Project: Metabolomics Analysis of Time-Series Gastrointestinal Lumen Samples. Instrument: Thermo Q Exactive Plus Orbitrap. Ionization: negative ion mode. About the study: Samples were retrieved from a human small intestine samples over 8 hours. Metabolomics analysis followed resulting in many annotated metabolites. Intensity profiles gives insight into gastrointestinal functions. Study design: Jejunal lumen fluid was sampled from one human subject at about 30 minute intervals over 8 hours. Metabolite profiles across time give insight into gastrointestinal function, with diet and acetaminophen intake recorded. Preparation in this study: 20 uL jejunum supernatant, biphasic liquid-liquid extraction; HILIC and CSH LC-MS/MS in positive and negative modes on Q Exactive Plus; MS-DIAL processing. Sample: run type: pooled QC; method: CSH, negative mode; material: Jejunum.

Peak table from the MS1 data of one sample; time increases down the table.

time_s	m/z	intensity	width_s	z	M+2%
159	233.923	1.5e5	3	-	-
159	521.239	1.4e5	4	-	-
159	256.235	5.0e5	6	-	-
159	212.052	1.8e5	4	-	-
160	375.274	8.6e5	3	1	-
160	611.524	4.3e5	5	1	-
160	210.930	3.5e5	4	-	-
160	173.956	3.4e5	4	-	-
160	286.911	2.6e5	3	-	-
160	310.901	1.9e5	3	-	-
160	469.264	1.8e5	3	-	-
160	332.269	1.8e5	3	-	-
160	215.009	1.4e5	2	-	-
160	220.019	1.3e5	3	-	-
160	292.945	1.3e5	3	-	-
160	232.978	3.3e5	4	-	-
160	246.980	1.7e5	7	-	-
160	370.243	1.5e5	4	-	-
160	403.242	1.3e5	3	-	-
160	116.927	1.2e5	4	-	-
160	218.005	1.2e5	4	-	-
161	368.246	4.7e5	4	-	-
161	212.054	3.4e5	4	-	-
161	139.005	5.8e5	3	-	-
161	279.232	4.7e5	6	1	-
161	281.332	4.6e5	2	-	-
161	311.167	2.5e5	7	-	-
161	325.183	2.5e5	6	-	-
161	201.024	1.6e5	5	-	-
161	414.886	1.5e5	2	-	-
161	118.028	1.4e5	3	-	-
161	213.018	1.3e5	4	-	-
161	336.908	9.7e4	4	-	-
162	358.150	3.7e5	5	-	-
162	135.034	2.4e5	7	-	-
162	293.175	5.8e5	6	-	-
162	719.562	3.9e5	3	-	-
162	378.274	2.5e5	4	-	-
163	625.539	8.1e5	3	1	-
163	416.157	3.1e5	2	-	-
163	281.164	2.8e5	3	-	-
163	298.129	1.7e5	5	-	-
163	197.047	1.2e5	7	-	-
163	304.211	4.1e5	4	-	-
163	659.523	3.2e5	2	-	-
163	212.096	2.0e5	12	-	-
163	429.281	1.2e5	3	-	-
163	491.356	1.0e5	4	-	-
163	316.103	9.6e4	2	-	-
164	421.293	3.2e5	4	-	-
164	367.231	1.7e5	6	-	-
164	141.000	8.4e5	18	-	-
165	292.890	2.0e5	7	-	-
165	351.250	1.7e5	5	-	-
165	176.948	4.0e5	6	-	-
165	358.944	1.7e5	4	-	-
165	212.099	1.6e5	10	-	-
166	173.956	3.6e5	6	-	-
166	232.978	3.0e5	5	-	-
166	374.893	2.0e5	3	-	-
166	211.226	1.5e5	6	-	-
166	393.283	1.4e5	3	-	-
166	155.945	2.7e5	4	-	-
166	292.945	1.5e5	3	-	-
166	116.328	1.3e5	3	-	-
166	220.019	1.2e5	4	-	-
167	639.268	5.8e5	2	1	35
167	286.911	3.6e5	3	-	-
167	137.026	3.4e5	2	-	-
167	547.306	2.2e5	2	-	-
167	116.325	2.2e5	3	-	-
167	310.901	1.7e5	5	-	-
167	233.923	1.5e5	3	-	-
167	171.137	1.2e5	12	-	-
167	336.908	1.2e5	5	-	-
167	797.577	1.2e5	2	-	-
167	215.082	1.0e5	1	-	-
167	144.973	9.2e4	3	-	-
167	208.933	1.0e6	4	-	-
167	210.930	3.7e5	5	-	-
167	212.055	3.7e5	3	-	-
167	288.907	2.1e5	2	-	-
167	116.971	1.5e5	3	-	-
167	445.220	1.4e5	2	-	-
168	215.003	2.8e5	4	-	-
168	212.051	2.2e5	3	-	-
168	142.977	1.8e5	4	-	-
168	389.266	1.8e5	3	-	-
168	469.264	1.7e5	5	-	-
168	137.026	2.9e5	2	-	-
168	352.928	1.1e5	3	-	-
168	215.009	1.1e5	3	-	-
168	405.247	1.9e5	2	-	-
168	118.028	1.2e5	3	-	-
168	673.391	1.1e5	2	-	-
168	199.169	1.0e5	2	-	-
169	202.986	2.6e5	4	-	-
169	393.293	2.1e5	5	-	-
169	157.085	1.7e5	3	-	-
169	218.005	1.7e5	1	-	-
169	491.357	1.5e5	5	-	-
169	212.089	6.3e5	34	-	-
169	719.562	6.0e5	4	1	-
169	663.555	2.5e5	1	-	-
169	344.134	9.6e4	2	-	-
170	637.539	5.7e5	3	1	-
170	464.328	2.7e5	4	-	-
170	336.963	1.3e5	5	-	-
170	293.175	5.9e5	4	-	-
170	358.149	5.3e5	4	-	-
170	378.274	3.2e5	4	-	-
170	449.311	3.0e5	3	-	-
170	298.129	1.6e5	4	-	-
170	718.565	1.2e5	2	-	-
171	433.252	2.7e5	2	-	-
171	276.942	1.5e5	4	-	-
171	201.024	1.4e5	3	-	-
171	365.235	9.7e5	3	1	77
171	506.376	2.6e5	4	-	-
171	299.005	2.4e5	13	-	-
171	212.092	3.9e5	11	-	-
171	337.235	2.6e5	4	-	-
171	135.034	2.4e5	15	-	-
171	304.210	2.4e5	4	-	-
171	601.521	2.2e5	4	-	-
172	118.028	1.6e5	2	-	-
172	176.948	4.1e5	12	-	-
172	156.942	2.4e5	11	-	-
173	137.026	3.1e5	3	-	-
173	220.019	1.6e5	4	-	-
173	336.908	1.5e5	4	-	-
173	215.081	9.3e4	3	-	-
173	297.152	9.7e4	3	-	-
174	212.014	9.9e5	4	1	-
174	174.952	9.3e5	12	-	-
174	236.970	1.2e5	3	-	-
174	268.900	1.1e5	3	-	-
174	335.076	1.0e5	3	-	-
174	116.024	9.9e4	2	-	-
174	209.933	1.4e5	3	-	-
175	292.945	1.6e5	10	-	-
175	292.890	2.7e5	11	-	-
175	116.971	1.9e5	10	-	-
175	262.020	1.7e5	9	-	-
176	310.901	2.3e5	10	-	-
176	605.404	2.9e5	3	1	-
176	155.945	2.5e5	10	-	-
176	212.051	1.7e5	4	-	-
176	142.977	1.6e5	10	-	-
176	374.893	1.5e5	16	-	-
176	470.267	1.1e5	6	-	-
176	370.867	1.1e5	8	-	-
176	175.952	1.0e5	5	-	-
177	141.000	7.2e5	6	-	-
177	215.003	4.1e5	11	-	-
177	232.978	4.0e5	11	-	-
177	213.135	1.5e5	12	-	-
177	434.931	9.5e4	9	-	-
177	389.289	8.4e5	3	1	-
177	353.305	4.1e5	3	1	-
177	212.048	1.8e5	9	-	-
177	114.935	1.2e5	2	-	-
178	212.926	2.8e5	5	-	-
178	445.220	2.2e5	9	-	-
178	211.226	2.1e5	7	-	-
178	116.927	1.3e5	10	-	-
179	212.128	9.4e5	3	-	-
179	137.026	2.8e5	3	-	-
179	209.933	1.4e5	5	-	-
179	447.217	1.4e5	5	-	-
179	479.318	1.5e5	3	-	-
179	288.908	3.4e5	9	-	-
179	234.920	3.1e5	11	-	-
179	268.900	1.5e5	3	-	-
180	286.911	6.4e5	9	-	-
180	210.930	5.8e5	10	-	-
180	173.956	4.1e5	11	-	-
180	233.923	2.2e5	10	-	-
180	414.886	1.6e5	11	-	-
180	409.243	1.6e5	4	-	-
180	364.888	1.3e5	4	-	-
180	287.910	1.0e5	4	-	-
180	760.518	1.7e5	2	-	-
181	212.021	6.6e5	2	-	-
181	469.228	1.1e5	2	-	-
181	226.090	1.0e5	4	-	-
181	446.222	9.6e4	5	-	-
181	469.264	3.9e5	10	-	-
181	137.026	2.5e5	2	-	-
181	439.282	1.8e5	2	-	-
181	218.005	1.5e5	7	-	-
181	199.169	1.1e5	5	-	-
182	212.014	7.9e5	4	-	-
182	121.028	1.0e5	3	-	-
182	491.357	4.0e5	4	1	-
182	336.963	2.4e5	6	-	-
182	336.909	1.6e5	4	-	-
182	314.926	3.2e5	33	-	-
182	396.929	2.5e5	5	-	-
182	383.263	2.1e5	2	-	-
